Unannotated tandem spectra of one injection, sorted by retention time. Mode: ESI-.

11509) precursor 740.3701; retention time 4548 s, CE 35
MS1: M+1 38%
dominant (above 70% of base peak): 279.2623 694.4092 | major (30-70%): 281.3374 513.2897 608.7210 643.2690 696.1093 699.5549 708.2573 722.2140 723.3330 | minor (10-30%): 424.2332 460.1428 557.4357 576.3394 592.3207 656.2864 717.7294 | trace (below 10%): 260.1978 270.2518 368.0419

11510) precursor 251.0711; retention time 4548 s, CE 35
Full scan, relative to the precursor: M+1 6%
dominant (above 70% of base peak): 207.1352 | major (30-70%): 208.1032 222.1340 223.0147 233.2375 | minor (10-30%): 162.0736 180.1313 195.0785 224.2064 | trace (below 10%): 112.0692 137.0814 139.1011 148.9514 160.8204 163.2130 183.1706 236.2799

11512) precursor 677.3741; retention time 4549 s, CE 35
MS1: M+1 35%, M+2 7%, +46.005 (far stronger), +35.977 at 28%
dominant (above 70% of base peak): 397.1907 | major (30-70%): 415.1925 | trace (below 10%): 235.1552 279.3406 287.1476 305.2469 623.4432

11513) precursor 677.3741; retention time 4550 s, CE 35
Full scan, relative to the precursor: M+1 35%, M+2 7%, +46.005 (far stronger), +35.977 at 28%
dominant (above 70% of base peak): 397.1507 | major (30-70%): 398.1862 415.2554 | minor (10-30%): 416.3719 | trace (below 10%): 235.0938 287.1001 288.1700 305.0085 306.0750 323.0490 470.5029 614.3864 624.3037

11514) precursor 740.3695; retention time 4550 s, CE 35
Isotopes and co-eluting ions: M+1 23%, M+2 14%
dominant (above 70% of base peak): 598.7181 706.6157 723.9456 | major (30-70%): 278.1948 397.4619 414.1080 485.3450 505.3848 639.9034 694.3270 712.5999 | minor (10-30%): 380.0295 398.3230 416.3207 564.5272 697.7042

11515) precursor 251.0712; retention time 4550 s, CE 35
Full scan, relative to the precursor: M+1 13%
dominant (above 70% of base peak): 207.1184 223.2444 | major (30-70%): 208.0207 233.1349 | minor (10-30%): 149.0761 150.9768 206.2539 | trace (below 10%): 96.9241 116.9502 137.1688 138.9009 145.0485 160.8576 165.0398 169.0860 176.8123 181.1203 202.9263 205.0350 210.0765 235.2512

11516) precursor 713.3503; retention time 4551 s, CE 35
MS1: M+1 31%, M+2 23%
dominant (above 70% of base peak): 397.1792 | minor (10-30%): 415.1797 677.1743 | trace (below 10%): 279.2910 286.8587 305.2664 433.1423 444.1080 477.8013 481.2031 587.5601 639.2359 666.9443 695.3477

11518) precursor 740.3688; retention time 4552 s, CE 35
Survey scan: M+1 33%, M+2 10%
dominant (above 70% of base peak): 297.1509 460.2814 673.4604 708.6413 722.5808 | major (30-70%): 280.0730 293.1750 476.2433 489.4989 510.4330 549.9501 632.1074 693.3948 694.6432 | minor (10-30%): 403.1427 416.3517 417.2644 546.4390 610.4555 618.2565 655.8571 675.8639 678.3029 706.1941 717.0717

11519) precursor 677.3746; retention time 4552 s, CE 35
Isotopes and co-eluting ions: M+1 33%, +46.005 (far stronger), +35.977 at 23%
dominant (above 70% of base peak): 397.1733 398.2241 | major (30-70%): 416.2366 | minor (10-30%): 235.1624 305.0386 415.2939 624.5584 | trace (below 10%): 200.1653 236.1005 263.2762 280.7127 287.1190 306.1053 362.3326 405.7206 449.5041 632.4370 641.6380 660.5869

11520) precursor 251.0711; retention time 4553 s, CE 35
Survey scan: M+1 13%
dominant (above 70% of base peak): 207.0934 208.1901 223.0863 | major (30-70%): 206.2616 209.1067 222.0672 233.0798 | minor (10-30%): 162.9859 183.1058 221.1576 235.0753 | trace (below 10%): 105.1227 143.8481 161.1410 179.8513 181.0603 192.8612 230.8809

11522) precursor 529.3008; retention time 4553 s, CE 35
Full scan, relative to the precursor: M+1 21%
dominant (above 70% of base peak): 207.0580 443.1711 482.9824 | major (30-70%): 293.2591 465.3951 484.7520 511.8104 | minor (10-30%): 217.1506 246.9705 274.9379 283.3183 325.0887 327.1179 347.2684 373.3566 390.0237 483.9084 491.4749 501.3860 509.1450 | trace (below 10%): 285.1694 309.3749 327.9359 381.0376 425.2759 470.0909 486.9155 499.8541

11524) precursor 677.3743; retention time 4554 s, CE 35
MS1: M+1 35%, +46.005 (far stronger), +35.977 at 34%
dominant (above 70% of base peak): 397.2494 398.2145 | minor (10-30%): 415.2629 416.3212 | trace (below 10%): 235.0914 252.9616 287.2743 288.0679 306.2027 364.2254 380.1307 575.3939 588.3078 592.5286 614.8007 624.5314 631.6839 634.3818 642.4948

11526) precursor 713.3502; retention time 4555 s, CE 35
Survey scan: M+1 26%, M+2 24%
dominant (above 70% of base peak): 397.2523 677.2619 | major (30-70%): 415.2787 | minor (10-30%): 235.1355 | trace (below 10%): 219.1912 283.2184 287.1824 305.2255 511.0969 529.5283 563.2743 567.2949 628.9998 639.6691 645.0234 649.7626 666.8698 669.4138 681.3553 685.5716 695.4906 696.1273

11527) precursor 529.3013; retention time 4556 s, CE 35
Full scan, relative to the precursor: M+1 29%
dominant (above 70% of base peak): 483.2463 | major (30-70%): 187.7945 207.1355 275.3152 293.2685 443.0890 444.2471 463.2289 486.0724 499.5585 511.8784 | minor (10-30%): 230.9937 323.8978 327.1698 331.3599 343.2343 354.4221 367.0633 413.1633 464.8736 466.3110 493.4510 497.5458 508.9127 515.3894 | trace (below 10%): 208.1033 365.2048 414.8062

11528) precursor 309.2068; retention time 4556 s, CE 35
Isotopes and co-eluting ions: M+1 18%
dominant (above 70% of base peak): 292.2685 | major (30-70%): 291.2795 | trace (below 10%): 183.1035 197.2448 198.2096

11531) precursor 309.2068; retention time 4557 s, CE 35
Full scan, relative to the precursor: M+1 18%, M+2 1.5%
dominant (above 70% of base peak): 292.2574 | minor (10-30%): 291.2210 | trace (below 10%): 183.0863 197.0896 198.0648

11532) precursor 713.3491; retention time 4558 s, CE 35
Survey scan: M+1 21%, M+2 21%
dominant (above 70% of base peak): 397.2250 | minor (10-30%): 677.1267 | trace (below 10%): 221.0706 278.2441 293.1264 324.1544 369.2559 403.0424 411.2805 415.2922 467.2302 520.1459 537.5356 547.2416 551.1517 583.4902 602.9794 612.2219 625.4322 641.4751 648.3731 654.8680 667.5673 694.5817 695.4477

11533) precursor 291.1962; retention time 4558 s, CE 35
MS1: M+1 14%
dominant (above 70% of base peak): 247.2406 | major (30-70%): 273.1883 | trace (below 10%): 124.9617 135.0547 151.1363 153.0535 163.1355 165.1371 175.0985 177.0582 179.2255 191.2222 193.1086 197.1021 203.2115 223.1617 237.2275 245.2438

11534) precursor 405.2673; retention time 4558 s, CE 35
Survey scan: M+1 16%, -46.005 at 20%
dominant (above 70% of base peak): 359.1931 | minor (10-30%): 341.3465 387.3780

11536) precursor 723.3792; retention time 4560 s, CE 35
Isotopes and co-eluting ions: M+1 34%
dominant (above 70% of base peak): 677.2314 | minor (10-30%): 397.1144 | trace (below 10%): 415.2053

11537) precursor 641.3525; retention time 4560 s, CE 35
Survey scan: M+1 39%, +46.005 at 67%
dominant (above 70% of base peak): 623.3851 | trace (below 10%): 211.1770 387.3266 447.3734 477.6575 527.4655 545.3447 563.4491 573.7372 579.4438 595.2523 599.3840 609.3055 618.7492 624.0206

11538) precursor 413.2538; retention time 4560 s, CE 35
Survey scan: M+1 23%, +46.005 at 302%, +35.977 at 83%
dominant (above 70% of base peak): 249.2523 | minor (10-30%): 367.2249 | trace (below 10%): 369.3816 381.1452 395.2853

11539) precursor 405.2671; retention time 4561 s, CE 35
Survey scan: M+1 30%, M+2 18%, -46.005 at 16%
dominant (above 70% of base peak): 359.3260 | minor (10-30%): 341.4112 387.2462 | trace (below 10%): 361.4305

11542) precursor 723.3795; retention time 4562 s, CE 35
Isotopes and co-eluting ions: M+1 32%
dominant (above 70% of base peak): 677.2844 | trace (below 10%): 397.2058 415.3519

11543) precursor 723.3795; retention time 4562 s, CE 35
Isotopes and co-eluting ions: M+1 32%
dominant (above 70% of base peak): 677.2742 678.3720 | minor (10-30%): 397.0900 664.6116 | trace (below 10%): 237.2876 398.2422 415.1955 561.5963 637.4053 652.7001 688.5471 705.6241 706.4272 707.2672

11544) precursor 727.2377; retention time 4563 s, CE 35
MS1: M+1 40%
dominant (above 70% of base peak): 501.2357 551.3522 | major (30-70%): 519.2110 537.2595 | minor (10-30%): 353.3932 395.2862 409.2544 503.2904 515.4998 578.8614 663.1286 666.3682 679.3367 680.2836 683.5396 708.2652 709.0769 709.7180 | trace (below 10%): 255.0388 275.2794 309.1485 313.0956 367.1834 381.2902 417.2174 481.4380 489.2462 533.3105

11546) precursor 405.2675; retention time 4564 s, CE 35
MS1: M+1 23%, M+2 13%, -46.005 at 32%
dominant (above 70% of base peak): 359.1888 | trace (below 10%): 279.3289 361.3377 387.2954

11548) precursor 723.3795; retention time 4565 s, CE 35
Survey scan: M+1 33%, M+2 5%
dominant (above 70% of base peak): 677.2961 | minor (10-30%): 397.1207 | trace (below 10%): 676.5790

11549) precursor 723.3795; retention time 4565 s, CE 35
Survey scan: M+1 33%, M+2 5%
dominant (above 70% of base peak): 677.2134 678.1891 | minor (10-30%): 397.1249 664.2999 705.2913 | trace (below 10%): 253.2737 367.1121 398.1942 402.2471 465.5254 470.3874 610.4775 632.1865 636.4828 647.4853 661.3747 664.9074 679.1403 686.5403 714.8384

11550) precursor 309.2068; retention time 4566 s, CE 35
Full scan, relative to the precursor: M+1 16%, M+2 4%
dominant (above 70% of base peak): 291.2407 | trace (below 10%): 197.0194 223.1785 225.1687 233.1467 251.1830 263.2774 273.3109

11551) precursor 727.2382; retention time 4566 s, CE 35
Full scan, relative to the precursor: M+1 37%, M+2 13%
dominant (above 70% of base peak): 501.2639 551.2656 | major (30-70%): 680.1555 683.3661 | minor (10-30%): 309.1357 311.1163 353.3729 365.0206 370.9385 395.2036 457.2833 533.1803 611.4570 666.4508 691.2693 708.8668 | trace (below 10%): 229.2521 295.1624 333.6733 489.4343 504.0363 519.3682 563.3935 574.4641 586.4647 663.3056 679.1876 709.6111

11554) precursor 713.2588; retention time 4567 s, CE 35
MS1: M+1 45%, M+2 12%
dominant (above 70% of base peak): 505.2740 537.2937 | minor (10-30%): 369.2492 519.4065 523.4701 698.3482 | trace (below 10%): 296.2546 311.1899 343.2933 383.1843 506.2453 518.7109 522.8192 538.2328 551.3695 667.4126

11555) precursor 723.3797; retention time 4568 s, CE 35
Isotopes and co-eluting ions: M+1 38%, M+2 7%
dominant (above 70% of base peak): 678.3620 | major (30-70%): 664.3671 677.3260 | minor (10-30%): 396.8250 397.8033 694.9955 | trace (below 10%): 265.0201 310.2284 365.9076 366.7881 414.1746 541.3151 582.2625 652.7725 688.6475 705.6763 706.6714

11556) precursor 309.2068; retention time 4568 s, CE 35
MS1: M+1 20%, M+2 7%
dominant (above 70% of base peak): 291.2382 | trace (below 10%): 171.0803 197.1045 209.1868 223.0898 225.1514 233.2076 251.2240 273.2475

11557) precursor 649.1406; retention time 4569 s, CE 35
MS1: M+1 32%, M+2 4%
dominant (above 70% of base peak): 605.2319 | trace (below 10%): 250.7369 404.4503 450.4771 479.2476 480.9504 484.1464 497.5002 555.5807 561.1838 577.3741 603.3922 617.1468 631.4272 640.2778

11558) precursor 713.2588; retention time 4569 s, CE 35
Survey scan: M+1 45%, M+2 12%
dominant (above 70% of base peak): 505.3049 537.3266 | major (30-70%): 506.3658 538.3809 | minor (10-30%): 369.3553 519.4236 520.3491 | trace (below 10%): 207.1509 297.2450 311.2396 343.1375 370.2884 383.2454 384.2475 487.2668 490.1657 523.3172 524.1885 551.3029 552.3951 697.9899 698.6031 699.4581

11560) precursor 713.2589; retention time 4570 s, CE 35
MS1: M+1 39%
dominant (above 70% of base peak): 505.3567 537.2888 | minor (10-30%): 369.3096 519.3792 523.3068 | trace (below 10%): 207.1611 295.8517 297.1916 311.2947 329.1996 343.3318 383.2377 520.3660 551.3298 695.2153 697.5873 698.3284

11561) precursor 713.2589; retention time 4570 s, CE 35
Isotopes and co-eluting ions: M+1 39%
dominant (above 70% of base peak): 505.2955 537.3275 | major (30-70%): 506.2877 538.3139 | minor (10-30%): 369.1605 519.3459 523.3260 | trace (below 10%): 207.1314 297.2881 311.2356 343.3055 370.3112 383.3797 504.4285 517.3613 520.3375 524.5477 551.2651 561.2701 675.7112 695.6268 698.3610 699.3908

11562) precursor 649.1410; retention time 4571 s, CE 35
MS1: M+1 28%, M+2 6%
dominant (above 70% of base peak): 605.2218 | minor (10-30%): 630.7910 631.4979 | trace (below 10%): 305.3684 319.2054 397.2162 456.4254 575.4195 584.9172 602.2169 603.1581 605.8278 617.5566

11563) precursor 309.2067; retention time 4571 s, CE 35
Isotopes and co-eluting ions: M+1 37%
dominant (above 70% of base peak): 291.2347 | minor (10-30%): 171.1241 251.1738 | trace (below 10%): 197.0683 201.1349 209.1421 223.0989 225.2383 233.2182 247.1523 263.2215 265.1054 273.1803

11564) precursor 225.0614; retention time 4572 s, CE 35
dominant (above 70% of base peak): 207.0636 | major (30-70%): 178.9648 | trace (below 10%): 164.9212 181.2339 208.9825

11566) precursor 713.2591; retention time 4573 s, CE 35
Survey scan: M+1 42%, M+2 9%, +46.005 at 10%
dominant (above 70% of base peak): 505.3444 537.3232 | minor (10-30%): 369.1968 519.3163 698.2990 | trace (below 10%): 297.1053 311.1823 343.1003 367.3642 383.1864 490.2975 504.6797 523.3147 538.4183 551.3927

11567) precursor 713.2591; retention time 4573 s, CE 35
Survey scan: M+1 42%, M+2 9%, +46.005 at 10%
dominant (above 70% of base peak): 505.3150 537.3362 | minor (10-30%): 369.2216 506.3814 519.3345 523.2954 538.3598 | trace (below 10%): 207.1541 297.1748 311.2816 343.1737 370.2982 383.2689 384.2615 520.3319 524.2930 551.2980 698.3454 699.3338

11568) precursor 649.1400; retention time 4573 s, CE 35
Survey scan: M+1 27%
dominant (above 70% of base peak): 605.2372 | minor (10-30%): 631.1390 | trace (below 10%): 293.9760 312.3689 326.1081 337.2606 392.2147 393.2997 464.9787 479.3315 499.5562 563.3209 568.4298 581.0286 603.1251 603.9804 612.7722 631.7470

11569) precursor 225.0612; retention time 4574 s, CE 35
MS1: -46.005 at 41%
dominant (above 70% of base peak): 207.0116 | major (30-70%): 178.9947 | trace (below 10%): 165.0273 181.0094 197.1601 208.9310

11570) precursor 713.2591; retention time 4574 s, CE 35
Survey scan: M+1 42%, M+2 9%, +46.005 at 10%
dominant (above 70% of base peak): 506.2910 538.2974 | major (30-70%): 537.3560 539.2930 | minor (10-30%): 369.2732 370.2750 505.2504 507.3836 520.3771 699.4821 | trace (below 10%): 296.2100 297.3663 311.3049 329.2372 330.3365 367.2907 368.3477 371.0355 383.2127 384.2953 462.4197 491.0065 519.3753 521.3903 523.3010 524.4456 639.6092 700.3808

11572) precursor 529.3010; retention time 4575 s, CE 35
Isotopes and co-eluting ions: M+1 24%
dominant (above 70% of base peak): 207.2223 483.1147 | major (30-70%): 293.1611 443.0254 508.9097 | minor (10-30%): 257.2632 268.0309 275.2217 342.9454 464.8287 465.5024 485.3991 511.3766 | trace (below 10%): 231.0752 281.0574 297.1848 303.3693 331.0865 400.1808 407.3525 427.4050 456.2895 457.3828 466.3477 483.8151 493.2363

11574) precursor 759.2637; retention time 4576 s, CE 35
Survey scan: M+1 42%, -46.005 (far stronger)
dominant (above 70% of base peak): 741.6127 | major (30-70%): 713.4746 715.4413 722.6880 | minor (10-30%): 251.1681 314.1591 318.1003 414.9112 428.3788 540.7025 647.7081 661.6827 699.1210 714.7231 732.0280 754.5768 | trace (below 10%): 313.2066 363.2667 537.5673 607.4944 627.1492 633.5064 677.5753 753.1027

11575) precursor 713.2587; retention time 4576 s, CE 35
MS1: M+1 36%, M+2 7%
dominant (above 70% of base peak): 538.3055 | major (30-70%): 505.3099 506.2539 | minor (10-30%): 369.1838 370.2584 507.3517 520.2943 524.4010 537.3913 539.3422 699.3599 | trace (below 10%): 297.3558 298.2032 311.2137 371.2020 383.1577 384.2924 519.0226 521.3585 523.3486 525.5355 551.1183 552.2852 553.3857 668.9813 696.3271 700.4761

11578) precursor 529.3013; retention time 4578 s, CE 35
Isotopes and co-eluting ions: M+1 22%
dominant (above 70% of base peak): 207.2117 483.1967 | major (30-70%): 257.0923 275.1578 | minor (10-30%): 293.2476 324.1000 443.2502 447.8403 456.9342 464.2537 466.4728 485.5425 511.5125 | trace (below 10%): 180.9589 275.7624 295.2736 343.1107 387.4583 389.2849 393.4328 439.3697 454.8057 457.8025 459.3163 460.4199 465.2673 484.0218 508.9574

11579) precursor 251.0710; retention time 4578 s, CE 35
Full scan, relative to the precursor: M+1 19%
dominant (above 70% of base peak): 206.8474 | major (30-70%): 209.1881 223.2027 224.0795 | minor (10-30%): 161.1509 180.8782 188.9875 191.0740 203.1239 | trace (below 10%): 104.8609 138.0918 166.0522 168.8269 174.0850 179.9528 185.2147 210.0171

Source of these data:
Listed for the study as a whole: Petroselinum crispum, blank sample
Instrument: LTQ-FT (Thermo Fisher Scientific)
Sample: organism: Petroselinum crispum; treatment: cultivation shelf grown; tissue: shoot
Dataset: LC-MS analysis of parsley
